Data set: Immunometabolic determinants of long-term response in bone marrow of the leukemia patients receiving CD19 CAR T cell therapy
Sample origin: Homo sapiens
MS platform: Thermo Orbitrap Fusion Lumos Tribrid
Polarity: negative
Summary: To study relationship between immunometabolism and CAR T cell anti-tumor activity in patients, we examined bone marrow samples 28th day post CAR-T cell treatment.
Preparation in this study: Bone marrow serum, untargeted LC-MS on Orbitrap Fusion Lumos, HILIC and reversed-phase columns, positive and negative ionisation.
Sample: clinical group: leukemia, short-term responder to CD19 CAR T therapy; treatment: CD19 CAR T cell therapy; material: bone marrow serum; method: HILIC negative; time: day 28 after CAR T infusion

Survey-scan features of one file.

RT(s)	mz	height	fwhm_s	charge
141	256.9609	2.5e5	12	-
141	190.0510	2.2e5	30	-
141	154.0371	2.2e5	14	-
141	288.0026	2.1e5	131	-
141	171.0663	2.0e5	19	-
141	112.9992	1.9e5	16	-
141	603.3474	1.9e5	16	-
141	199.0975	1.8e5	15	-
141	227.1651	1.7e5	13	-
141	251.0957	1.7e5	15	-
141	602.3474	1.6e5	22	-
141	214.0580	1.6e5	9	-
141	452.2786	1.5e5	16	-
141	291.1602	1.4e5	14	-
141	233.0568	1.4e5	16	-
141	179.0714	1.4e5	34	-
141	132.9234	1.4e5	24	-
141	241.1082	1.4e5	15	-
141	279.1605	1.3e5	19	-
141	136.9912	1.3e5	24	-
141	389.2335	1.3e5	11	-
141	290.1762	1.2e5	44	-
141	157.0367	1.2e5	19	-
141	195.1391	1.1e5	18	-
141	379.2509	1.1e5	19	-
141	341.2699	1.1e5	11	-
141	178.8153	9.9e4	15	-
141	226.1446	9.6e4	5	-
141	761.5833	9.1e4	4	-
141	365.2332	9.1e4	13	-
141	211.1340	8.8e4	8	-
141	256.1918	8.7e4	9	-
141	180.0339	8.6e4	6	-
141	327.2542	8.0e4	9	-
141	257.9474	7.7e4	14	-
141	525.3795	7.6e4	4	-
141	166.0510	7.5e4	8	-
142	265.0633	1.1e6	18	-
142	253.1445	1.0e6	13	-
142	115.0437	6.7e5	15	-
142	232.9246	4.9e5	12	-
142	96.9600	4.2e5	15	-
142	289.9991	4.0e5	176	-
142	117.0442	2.3e5	15	-
142	186.1136	1.8e5	28	-
142	185.0819	1.7e5	15	-
142	506.3253	1.7e5	16	-
142	182.0319	1.3e5	22	-
142	319.2312	1.3e5	18	-
142	299.1865	1.1e5	14	-
142	285.9789	1.0e5	18	-
142	281.1396	9.4e4	10	-
142	152.0354	8.7e4	12	-
142	270.2155	8.5e4	13	-
142	270.2076	8.4e4	14	-
142	199.9781	8.3e4	4	-
142	309.1539	8.0e4	7	-
142	114.9341	8.4e5	65	-
142	485.7436	2.2e5	19	-
142	310.1744	2.1e5	16	-
142	508.3411	2.0e5	29	-
142	279.6142	1.6e5	13	-
142	365.0952	1.5e5	12	-
142	215.1288	1.4e5	15	-
142	217.0813	1.4e5	16	-
142	95.9520	1.1e5	10	-
142	323.1688	1.0e5	7	-
142	161.0358	9.4e4	18	-
142	351.1451	9.3e4	10	-
142	310.2390	7.4e4	5	-
143	229.1443	8.5e5	10	1
143	187.0976	2.3e5	16	-
143	199.0070	1.6e5	21	-
143	330.0049	1.5e5	10	-
143	471.2239	1.4e5	15	-
143	363.2540	8.5e4	6	-
143	207.0121	8.1e4	4	-
144	277.1831	3.4e5	19	-
144	213.1132	3.4e5	14	-
144	149.0244	3.3e5	18	-
144	461.3125	2.3e5	12	-
144	100.9335	2.3e5	10	-
144	96.9423	2.0e5	73	-
144	178.2965	2.0e5	16	-
144	214.1449	2.0e5	17	-
144	191.0730	2.0e5	5	-
144	365.2677	1.9e5	21	-
144	232.5608	1.7e5	20	-
144	215.0925	1.7e5	20	-
144	166.0146	1.5e5	124	-
144	325.2022	1.5e5	20	-
144	205.0715	1.3e5	8	-
144	115.9207	1.2e5	20	-
144	128.0353	1.1e5	18	-
144	301.1390	1.1e5	17	-
144	178.0438	1.1e5	14	-
144	100.9259	1.1e5	54	-
144	193.1596	9.8e4	22	-
144	151.0708	7.3e4	5	-
144	79.9572	2.0e5	12	-
